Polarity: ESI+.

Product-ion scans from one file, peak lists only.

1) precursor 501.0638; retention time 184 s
501.0639/100

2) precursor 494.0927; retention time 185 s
494.0926/100

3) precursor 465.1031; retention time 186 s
465.1029/100

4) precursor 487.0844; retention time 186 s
487.0840/100

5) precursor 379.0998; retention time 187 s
379.0999/100

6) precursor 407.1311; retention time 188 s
407.1312/100

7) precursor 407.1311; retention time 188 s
115.1238/2  174.1370/2  369.0410/2  407.1314/100

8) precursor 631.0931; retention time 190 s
631.0931/100

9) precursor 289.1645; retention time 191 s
289.1646/100

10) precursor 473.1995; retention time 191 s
473.1996/100

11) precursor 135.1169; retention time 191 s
135.1169/100

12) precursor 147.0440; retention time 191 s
147.0440/100

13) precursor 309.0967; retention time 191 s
309.0966/100

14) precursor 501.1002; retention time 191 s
501.0999/100

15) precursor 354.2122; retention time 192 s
350.2175/12  354.2122/100

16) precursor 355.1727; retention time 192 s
355.1727/100

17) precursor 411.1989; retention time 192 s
411.1991/100

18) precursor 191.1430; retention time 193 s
191.1430/100

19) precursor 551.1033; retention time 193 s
551.1032/100

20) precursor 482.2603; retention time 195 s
482.2600/100

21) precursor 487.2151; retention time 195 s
487.2150/100

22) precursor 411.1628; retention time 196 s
411.1625/100

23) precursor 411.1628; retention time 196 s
60.0443/1  87.0831/2  217.8150/2  349.0945/2  411.1618/100

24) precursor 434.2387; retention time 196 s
434.2385/100

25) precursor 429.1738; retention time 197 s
425.1788/5  429.1733/100

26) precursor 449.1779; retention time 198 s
449.1780/100

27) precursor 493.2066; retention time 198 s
493.2066/100

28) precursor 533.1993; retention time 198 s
533.1993/100

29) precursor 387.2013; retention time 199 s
387.2014/100

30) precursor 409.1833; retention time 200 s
409.1835/100

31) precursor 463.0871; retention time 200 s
463.0873/100

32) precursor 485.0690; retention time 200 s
485.0691/100

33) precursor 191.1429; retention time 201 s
191.1430/100

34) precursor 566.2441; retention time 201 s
566.2445/100

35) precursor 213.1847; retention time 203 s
213.1843/100

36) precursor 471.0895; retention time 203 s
471.0884/100

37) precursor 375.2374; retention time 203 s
375.2375/100

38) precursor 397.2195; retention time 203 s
397.2196/100

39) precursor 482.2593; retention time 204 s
482.2594/100

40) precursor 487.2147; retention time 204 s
487.2146/100

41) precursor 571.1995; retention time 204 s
571.1995/100

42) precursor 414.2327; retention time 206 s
414.2331/100

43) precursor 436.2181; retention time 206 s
436.2178/100

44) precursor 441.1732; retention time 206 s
441.1731/100

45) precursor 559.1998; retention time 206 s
559.1996/100

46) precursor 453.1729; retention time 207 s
453.1730/100

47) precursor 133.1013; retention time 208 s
133.1013/100

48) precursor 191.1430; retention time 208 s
191.1430/100

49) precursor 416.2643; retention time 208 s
416.2642/100

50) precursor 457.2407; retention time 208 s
457.2407/100

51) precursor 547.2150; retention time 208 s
547.2151/100
